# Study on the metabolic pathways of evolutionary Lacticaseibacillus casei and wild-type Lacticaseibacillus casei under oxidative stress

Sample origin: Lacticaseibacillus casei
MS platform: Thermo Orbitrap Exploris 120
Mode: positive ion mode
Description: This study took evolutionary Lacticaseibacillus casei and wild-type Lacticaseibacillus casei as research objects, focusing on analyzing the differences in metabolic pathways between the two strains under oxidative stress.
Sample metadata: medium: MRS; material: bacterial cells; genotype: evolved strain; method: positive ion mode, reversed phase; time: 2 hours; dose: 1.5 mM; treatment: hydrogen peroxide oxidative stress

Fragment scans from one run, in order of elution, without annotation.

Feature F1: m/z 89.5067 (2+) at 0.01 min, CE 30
m/e = 42.0338 68.9934 77.9987 78.5005 82.9965 87.0040 89.5067 98.5118 113.9636 131.9741
Abund = 21 16 100 4 21 62 6 4 69 6

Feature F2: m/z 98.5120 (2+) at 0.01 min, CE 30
m/e = 56.9423 68.9937 77.9988 78.5000 82.9965 87.0040 89.5068 98.5121 113.9636 131.9741
Abund = 9 11 100 6 16 64 22 15 73 10

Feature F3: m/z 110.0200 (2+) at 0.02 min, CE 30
m/e = 68.9934 77.9987 78.5001 82.9965 87.0040 89.5067 90.0082 98.5119 113.9636 131.9741
Abund = 22 100 5 9 51 52 4 25 71 7

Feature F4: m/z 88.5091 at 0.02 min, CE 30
m/e = 42.0338 67.9959 68.9935 77.0011 77.9987 81.9988 82.9965 86.0063 87.0040
Abund = 31 6 13 44 100 8 14 27 65

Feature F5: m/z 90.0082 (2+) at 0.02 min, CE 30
m/e = 42.0338 68.9935 77.9988 78.5004 82.9966 87.0040 87.5049 98.5122 113.9637 131.9741
Abund = 22 17 100 6 32 61 4 3 69 5

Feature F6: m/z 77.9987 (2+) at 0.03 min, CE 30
m/e = 42.0339 46.0606 62.1027 63.7834 64.6324 68.6234 72.9371 77.9987 87.0039 113.9639
Abund = 40 15 15 17 16 16 41 75 81 100

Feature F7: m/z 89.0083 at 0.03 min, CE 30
m/e = 42.0338 68.9935 77.0011 77.9988 82.9966 86.0063 87.0041
Abund = 25 19 6 100 27 2 59

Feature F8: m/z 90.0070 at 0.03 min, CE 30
m/e = 42.0338 68.9935 77.9987 78.9990 82.9965 87.0040 88.0042
Abund = 20 14 100 6 23 55 4

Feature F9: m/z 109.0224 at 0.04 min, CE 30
m/e = 42.0338 68.9934 77.0011 77.9987 82.9965 86.0063 87.0040 98.0141
Abund = 13 6 20 100 2 15 79 2

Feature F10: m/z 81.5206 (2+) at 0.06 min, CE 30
m/e = 42.0339 49.4994 56.9648 58.5046 61.0073 67.5098 70.0126 76.5150 79.0179 79.0543
Abund = 21 25 37 49 12 52 100 7 89 10

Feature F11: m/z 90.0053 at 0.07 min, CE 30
m/e = 42.0338 68.9935 77.9988 78.9991 82.9966 87.0041 88.0042
Abund = 22 12 100 5 19 59 5

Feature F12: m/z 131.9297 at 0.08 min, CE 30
m/e = 72.9371 86.0964 90.9032 90.9476 113.9636 131.9298
Abund = 12 100 6 6 47 5

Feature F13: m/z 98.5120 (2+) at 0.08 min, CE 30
m/e = 68.9936 77.9987 78.9989 82.9965 87.0041 88.0042 89.5066 98.5120 113.9635 131.9745
Abund = 11 100 11 12 77 7 22 13 60 10

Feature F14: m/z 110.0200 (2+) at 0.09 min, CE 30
m/e = 68.9934 77.9987 78.5002 82.9965 87.0040 88.0042 89.5067 98.5119 113.9636 131.9742
Abund = 14 100 5 8 61 4 44 25 52 7

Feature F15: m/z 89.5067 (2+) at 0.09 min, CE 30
m/e = 42.0338 68.9934 77.9988 78.5000 82.9965 87.0040 87.5051 89.5069 113.9636 131.9742
Abund = 24 16 100 6 24 65 3 4 68 7

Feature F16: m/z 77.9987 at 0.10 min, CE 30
m/e = 42.0339 47.8250 51.0063 72.9373 77.9986
Abund = 31 17 17 47 100

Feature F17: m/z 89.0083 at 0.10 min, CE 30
m/e = 42.0338 68.9935 77.0010 77.9987 82.9966 86.0066 87.0040
Abund = 23 14 5 100 21 4 65

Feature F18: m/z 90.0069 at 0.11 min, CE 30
m/e = 42.0338 44.0495 68.9935 77.9987 78.9989 82.9965 87.0040 88.0039
Abund = 22 3 12 100 6 21 70 7

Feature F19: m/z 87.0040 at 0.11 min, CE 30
m/e = 42.0338 43.0178 45.0335 46.0651 59.0491 69.0700 70.0653 77.9986 85.0068 87.0041
Abund = 62 81 71 67 53 100 53 90 46 82

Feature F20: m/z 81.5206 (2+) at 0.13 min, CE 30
m/e = 42.0338 49.4994 53.0388 56.9648 58.5046 61.0073 67.5098 70.0126 79.0179 88.0231
Abund = 11 17 11 31 51 26 30 100 79 15

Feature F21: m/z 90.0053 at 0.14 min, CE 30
m/e = 42.0338 44.0495 68.9934 77.9988 78.9988 82.9966 87.0040 88.0041
Abund = 23 3 12 100 5 22 56 8

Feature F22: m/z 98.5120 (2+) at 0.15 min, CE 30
m/e = 56.9422 71.0489 77.9987 78.9989 82.9967 87.0040 88.0043 89.5068 98.5119 113.9635
Abund = 7 9 100 11 12 79 9 22 17 62

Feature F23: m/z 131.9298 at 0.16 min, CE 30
m/e = 72.9371 86.0964 90.9032 90.9475 113.9637 131.9298
Abund = 11 100 6 4 38 6

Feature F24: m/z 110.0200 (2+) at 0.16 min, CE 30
m/e = 68.9934 77.9987 78.5003 82.9965 87.0040 88.0042 89.5067 98.5119 113.9636 131.9742
Abund = 12 100 5 7 64 4 42 24 48 7

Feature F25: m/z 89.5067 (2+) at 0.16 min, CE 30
m/e = 42.0338 68.9934 77.9988 78.4999 82.9965 87.0040 87.5055 89.5067 113.9636 131.9743
Abund = 20 13 100 4 19 66 4 5 62 7

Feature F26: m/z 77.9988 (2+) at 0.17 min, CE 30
m/e = 42.0338 72.9372 77.9987 80.6157 87.0039 112.9669 113.9636
Abund = 24 28 90 15 76 16 100

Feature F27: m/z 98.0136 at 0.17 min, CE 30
m/e = 42.0338 42.9207 68.9935 77.9988 82.9966 87.0041
Abund = 16 5 6 100 11 82

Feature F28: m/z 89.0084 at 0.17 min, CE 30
m/e = 42.0338 68.9934 77.0011 77.9987 82.9965 86.0066 87.0040
Abund = 23 13 10 100 20 5 77

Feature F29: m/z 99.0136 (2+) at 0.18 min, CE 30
m/e = 68.9935 71.0492 77.9987 78.9990 87.0041 88.0042 89.5068 90.5070 113.9635 115.9638
Abund = 14 15 100 49 75 59 39 16 60 16

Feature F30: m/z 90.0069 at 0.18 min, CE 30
m/e = 42.0338 68.9935 77.9988 78.9988 82.9966 87.0041 88.0042
Abund = 19 15 100 5 21 58 4

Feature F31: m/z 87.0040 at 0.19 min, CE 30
m/e = 42.0339 43.0180 44.0495 45.0335 46.0652 59.0493 69.0699 70.0651 77.9989 87.0041
Abund = 78 53 39 79 63 51 76 46 50 100

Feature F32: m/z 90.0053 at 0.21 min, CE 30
m/e = 42.0339 44.0495 68.9935 77.9988 78.9989 82.9965 87.0040 88.0043
Abund = 22 2 13 100 6 18 70 9

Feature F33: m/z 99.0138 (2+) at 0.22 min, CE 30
m/e = 71.0490 77.9988 78.9989 83.9967 87.0041 88.0042 89.5068 90.5070 113.9634 115.9643
Abund = 14 100 52 13 68 47 20 12 43 16

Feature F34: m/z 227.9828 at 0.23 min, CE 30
m/e = 69.0945 81.0701 86.0965 89.0253 100.1124 163.9404
Abund = 34 36 69 39 100 47

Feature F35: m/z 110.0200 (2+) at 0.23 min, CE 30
m/e = 68.9935 77.9988 78.5002 82.9966 87.0040 88.0042 89.5067 98.5120 113.9636 131.9742
Abund = 12 100 5 7 63 4 43 23 48 8

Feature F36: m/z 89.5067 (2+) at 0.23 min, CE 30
m/e = 42.0338 68.9935 77.9988 78.4999 82.9966 87.0040 89.5067 98.5118 113.9637 131.9746
Abund = 18 14 100 4 19 71 7 4 62 6

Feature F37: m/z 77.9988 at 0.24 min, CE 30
m/e = 42.8440 47.8404 72.9372 75.1265 77.9988
Abund = 45 38 88 34 100

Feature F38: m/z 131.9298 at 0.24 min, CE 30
m/e = 72.9371 86.0964 90.9032 90.9477 113.9637 131.9301
Abund = 11 100 5 3 38 4

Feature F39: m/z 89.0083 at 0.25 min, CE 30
m/e = 42.0338 68.9935 77.0011 77.9988 81.9988 82.9966 86.0065 87.0040
Abund = 24 13 5 100 2 20 4 69

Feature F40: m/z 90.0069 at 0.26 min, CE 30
m/e = 42.0338 44.0495 68.9935 77.9987 78.9990 82.9965 87.0040 88.0042
Abund = 22 4 14 100 7 19 67 8

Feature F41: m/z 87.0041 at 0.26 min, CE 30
m/e = 42.0339 43.0179 44.0494 45.0334 46.0651 59.0492 69.0335 69.0697 70.0653 87.0038
Abund = 59 98 55 93 83 74 55 90 100 54

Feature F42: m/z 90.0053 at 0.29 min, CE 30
m/e = 42.0339 44.0495 68.9935 77.9988 78.9989 82.9966 87.0041 88.0042
Abund = 22 4 13 100 7 17 62 6

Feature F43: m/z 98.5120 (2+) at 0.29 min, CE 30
m/e = 56.9647 71.0492 77.9988 78.9989 82.9966 87.0040 88.0047 89.5068 98.5122 113.9637
Abund = 7 15 100 6 9 80 12 19 13 69

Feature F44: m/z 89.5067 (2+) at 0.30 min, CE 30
m/e = 42.0339 68.9935 77.9988 78.5001 82.9966 87.0041 89.5065 98.5122 113.9637 131.9744
Abund = 18 12 100 4 19 68 4 5 62 7

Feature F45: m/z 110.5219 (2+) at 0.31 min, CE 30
m/e = 68.9935 77.9988 78.9989 87.0040 88.0042 89.5067 90.5069 98.5120 99.5122 113.9636
Abund = 13 100 21 72 23 43 18 27 24 56

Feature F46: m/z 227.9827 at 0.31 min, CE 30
m/e = 86.0964 93.9802 95.9081 99.8951 100.1122 114.9717 163.9399 191.7675
Abund = 57 31 40 29 100 47 80 30

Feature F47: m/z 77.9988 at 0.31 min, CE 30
m/e = 42.0339 49.8003 64.6753 72.9374 73.7774 77.9989
Abund = 40 28 29 55 26 100

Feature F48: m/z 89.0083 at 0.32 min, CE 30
m/e = 42.0338 68.9934 77.0010 77.9988 82.9966 86.0063 87.0040
Abund = 21 11 5 100 16 3 73

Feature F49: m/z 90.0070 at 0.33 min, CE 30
m/e = 42.0338 44.0495 68.9935 77.9988 78.9990 82.9966 87.0040 88.0044
Abund = 22 2 11 100 6 22 66 8

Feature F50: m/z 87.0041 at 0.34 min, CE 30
m/e = 42.0338 43.0178 44.0495 45.0336 46.0652 69.0336 69.0699 70.0651 77.9987 87.0040
Abund = 69 54 68 85 92 69 97 100 80 100

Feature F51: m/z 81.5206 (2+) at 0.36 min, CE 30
m/e = 42.0339 49.4993 56.9648 58.5046 67.5099 70.0126 76.5153 79.0179 88.0231 90.5259
Abund = 8 7 21 17 63 41 13 100 18 14

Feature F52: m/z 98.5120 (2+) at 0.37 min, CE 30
m/e = 68.9936 70.0649 71.0492 77.9988 78.9991 82.9965 87.0040 89.5065 98.5120 113.9636
Abund = 13 10 17 100 10 9 94 25 25 57

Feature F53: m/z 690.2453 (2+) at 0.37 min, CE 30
m/e = 144.0656 145.0501 168.0657 186.0763 204.0867 205.0902 366.1415
Abund = 6 2 22 26 100 3 3

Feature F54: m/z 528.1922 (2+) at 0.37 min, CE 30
m/e = 126.0549 127.0392 138.0550 144.0657 145.0495 168.0655 186.0761 204.0866 205.0891 226.9240
Abund = 70 4 71 13 4 34 34 100 2 3

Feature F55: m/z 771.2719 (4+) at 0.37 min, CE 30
m/e = 204.0867 205.0903 366.1414 528.1917
Abund = 100 7 5 3

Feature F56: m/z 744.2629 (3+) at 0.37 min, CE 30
m/e = 168.0655 186.0762 204.0867 205.0905 366.1387
Abund = 20 25 100 9 5

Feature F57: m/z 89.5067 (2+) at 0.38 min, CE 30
m/e = 42.0339 68.9935 77.9988 78.5003 82.9966 87.0041 89.5069 98.5119 113.9637 131.9742
Abund = 18 10 100 4 15 73 5 4 56 6

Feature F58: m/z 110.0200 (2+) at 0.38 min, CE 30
m/e = 68.9935 77.9988 78.5002 87.0040 87.5053 88.0042 89.5067 98.5120 113.9636 131.9742
Abund = 7 100 5 85 5 7 39 26 33 9

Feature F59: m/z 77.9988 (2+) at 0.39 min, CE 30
m/e = 41.7265 46.0176 48.9908 52.0968 65.6351 77.9989 87.0041 104.1550 113.9638 115.7647
Abund = 37 38 37 36 39 73 63 37 100 41

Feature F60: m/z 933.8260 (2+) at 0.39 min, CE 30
m/e = 163.0601 168.0658 186.0762 204.0867 205.0901 366.1392 528.1906
Abund = 3 16 19 100 9 4 4

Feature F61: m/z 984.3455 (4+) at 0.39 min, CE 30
m/e = 204.0867 205.0900 366.1403 384.1497 528.1951
Abund = 100 9 6 3 6

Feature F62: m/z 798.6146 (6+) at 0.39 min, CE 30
m/e = 204.0866 205.0902 366.1388 384.1491 528.1927 529.2018
Abund = 100 9 5 3 6 2

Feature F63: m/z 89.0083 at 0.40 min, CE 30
m/e = 42.0338 68.9934 77.0011 77.9988 82.9966 86.0064 87.0040
Abund = 19 9 6 100 11 5 74

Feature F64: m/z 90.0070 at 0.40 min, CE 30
m/e = 42.0339 44.0495 68.9934 77.9988 78.9988 82.9965 87.0041 88.0043
Abund = 22 3 9 100 6 15 75 7

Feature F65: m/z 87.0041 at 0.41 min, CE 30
m/e = 43.0179 44.0495 45.0335 46.0652 59.0493 69.0699 70.0651 77.9988
Abund = 100 56 61 50 55 62 71 91

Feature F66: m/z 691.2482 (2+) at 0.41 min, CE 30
m/e = 144.0658 163.0608 168.0656 169.0692 186.0765 187.0797 202.4115 204.0867 205.0894 394.2062
Abund = 13 4 25 5 30 5 3 100 25 3

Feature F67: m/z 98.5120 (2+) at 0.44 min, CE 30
m/e = 70.0650 71.0492 77.9988 82.9967 87.0040 88.0042 89.5066 98.5120 113.9637 131.9737
Abund = 8 19 100 9 93 14 25 21 50 7

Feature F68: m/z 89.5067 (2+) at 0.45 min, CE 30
m/e = 42.0338 68.9935 77.9988 78.5005 82.9965 87.0040 89.5067 98.5123 113.9636 131.9743
Abund = 18 12 100 5 16 61 4 3 59 7

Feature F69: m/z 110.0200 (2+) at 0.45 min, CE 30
m/e = 68.9934 77.9987 78.5002 82.9965 87.0040 88.0042 89.5067 98.5119 113.9636 131.9741
Abund = 10 100 5 5 68 5 40 23 41 8

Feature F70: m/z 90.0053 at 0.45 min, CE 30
m/e = 42.0338 44.0495 68.9935 77.9988 78.9988 82.9965 87.0040 88.0043
Abund = 24 3 12 100 6 19 74 5

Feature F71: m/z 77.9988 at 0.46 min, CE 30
m/e = 42.0338 64.4308 70.2321 72.9372 77.9987
Abund = 30 25 24 29 100

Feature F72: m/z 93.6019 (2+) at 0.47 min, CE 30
m/e = 57.0574 58.0652 71.0292 71.0730 71.5749 72.0808 85.0887 85.5906 112.1121 129.1386
Abund = 8 17 5 100 7 12 85 8 19 6

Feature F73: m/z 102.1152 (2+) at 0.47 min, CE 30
m/e = 58.0651 70.0126 71.0730 72.0808 79.0179 85.0285 85.0886 93.6018 112.1121 129.1385
Abund = 33 17 48 20 15 12 100 11 14 11

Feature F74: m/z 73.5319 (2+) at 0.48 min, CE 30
m/e = 50.5158 59.5211 62.0238 62.5244 71.0291 71.5297 73.5318 80.0344 82.0138 82.5370
Abund = 3 3 56 7 100 11 4 3 5 7

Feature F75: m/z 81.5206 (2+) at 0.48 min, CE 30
m/e = 42.0338 62.0238 62.5243 70.5145 71.0291 71.5298 73.5318 83.0379 83.0603 100.0242
Abund = 21 52 6 3 100 13 13 3 3 3

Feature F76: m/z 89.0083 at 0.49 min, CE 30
m/e = 42.0338 68.9934 77.0011 77.9987 82.9965 86.0063 87.0040
Abund = 29 13 6 100 20 4 65

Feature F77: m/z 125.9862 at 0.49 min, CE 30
m/e = 84.9596 102.9702
Abund = 100 3

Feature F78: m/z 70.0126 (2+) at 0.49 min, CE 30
m/e = 42.0339 49.4993 56.9648 58.5046 61.0073 67.5099 70.0126 76.5152 79.0179 88.0232
Abund = 27 49 67 100 22 59 84 6 72 8

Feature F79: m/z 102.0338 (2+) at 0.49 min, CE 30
m/e = 49.4993 56.9648 58.5046 61.0073 61.5090 70.0126 70.5145 79.0178 81.5205 90.5257
Abund = 8 10 5 64 3 100 4 37 7 3

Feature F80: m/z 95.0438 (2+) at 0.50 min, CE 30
m/e = 62.0238 62.5244 63.0225 71.0291 71.5297 72.0278 74.0325 74.5304 83.0378 83.5357
Abund = 30 85 100 31 87 94 47 50 56 53

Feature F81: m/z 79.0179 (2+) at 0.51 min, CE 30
m/e = 42.0338 49.4993 56.9648 58.5046 61.0073 67.5099 70.0126 79.0179 81.5206 88.0231
Abund = 11 20 29 40 31 26 100 87 5 10

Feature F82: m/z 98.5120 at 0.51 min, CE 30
m/e = 56.9648
Abund = 100

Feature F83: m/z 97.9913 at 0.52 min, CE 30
m/e = 56.9648 97.9914
Abund = 100 3

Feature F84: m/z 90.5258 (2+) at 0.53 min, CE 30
m/e = 42.0339 49.4994 56.9648 58.5046 61.0073 61.5090 70.0126 70.5144 79.0179 88.0229
Abund = 5 10 15 6 64 5 100 7 35 3

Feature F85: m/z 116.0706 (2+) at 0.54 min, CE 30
m/e = 60.0557 70.0652 71.0685 84.0808 116.0706 175.1190
Abund = 2 100 2 5 100 8

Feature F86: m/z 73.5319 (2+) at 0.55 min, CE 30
m/e = 42.0340 51.0574 53.0186 62.0238 62.5244 67.0216 71.0291 71.5295 82.0138 82.5370
Abund = 4 28 10 97 9 17 100 10 13 4

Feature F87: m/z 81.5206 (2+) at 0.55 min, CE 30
m/e = 42.0338 49.4993 56.9648 58.5047 61.0074 67.5099 70.0126 70.5143 79.0179 81.5205
Abund = 16 22 38 18 52 4 100 6 41 3

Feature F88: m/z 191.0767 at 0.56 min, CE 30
m/e = 105.9631 122.9249 191.0766
Abund = 1 1 100

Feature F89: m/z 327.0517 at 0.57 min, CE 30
m/e = 122.9245 191.0766
Abund = 8 100

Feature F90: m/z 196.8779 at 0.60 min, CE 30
m/e = 82.0376 137.0685 138.0526 162.0638 179.0903 180.0744 196.8778
Abund = 7 44 60 18 100 34 89

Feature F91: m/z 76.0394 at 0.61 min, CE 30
m/e = 58.0651 76.0393
Abund = 1 100

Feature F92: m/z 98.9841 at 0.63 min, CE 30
m/e = 80.9736 98.9841
Abund = 1 100

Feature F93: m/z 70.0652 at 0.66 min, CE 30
m/e = 70.0651
Abund = 100

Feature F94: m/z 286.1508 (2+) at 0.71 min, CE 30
m/e = 70.0652 112.0868 116.0706 127.0866 154.0614 227.1023 268.1405 269.1245 286.1509 416.2253
Abund = 27 5 7 13 5 15 6 10 100 14

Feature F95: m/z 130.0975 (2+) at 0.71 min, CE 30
m/e = 60.0556 70.0651 71.0492 74.0237 84.0444 84.0807 85.0841 86.0965 112.0868 130.0978
Abund = 2 87 2 11 15 100 3 5 55 32

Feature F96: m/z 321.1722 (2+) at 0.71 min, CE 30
m/e = 70.0652 72.0808 117.0658 127.0866 141.1024 145.0608 249.1452 329.1935 400.2305 497.2831
Abund = 100 18 17 18 14 11 38 35 77 18

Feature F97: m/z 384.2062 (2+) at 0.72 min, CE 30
m/e = 86.0601 101.0709 129.0658 143.0815 171.0766 320.1770 469.2776 481.2532 526.2986 639.3463
Abund = 100 77 30 29 33 95 50 35 65 43

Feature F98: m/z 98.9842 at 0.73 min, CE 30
m/e = 80.9736 98.9841
Abund = 1 100

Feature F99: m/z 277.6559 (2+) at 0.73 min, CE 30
m/e = 70.0652 84.0808 127.0866 155.0816 175.1192 213.0871 255.1451 329.1934 400.2307 401.2342
Abund = 100 10 49 19 10 15 12 20 49 9

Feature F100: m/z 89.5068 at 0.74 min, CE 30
m/e = 44.0495 77.9988 87.0041
Abund = 100 8 7
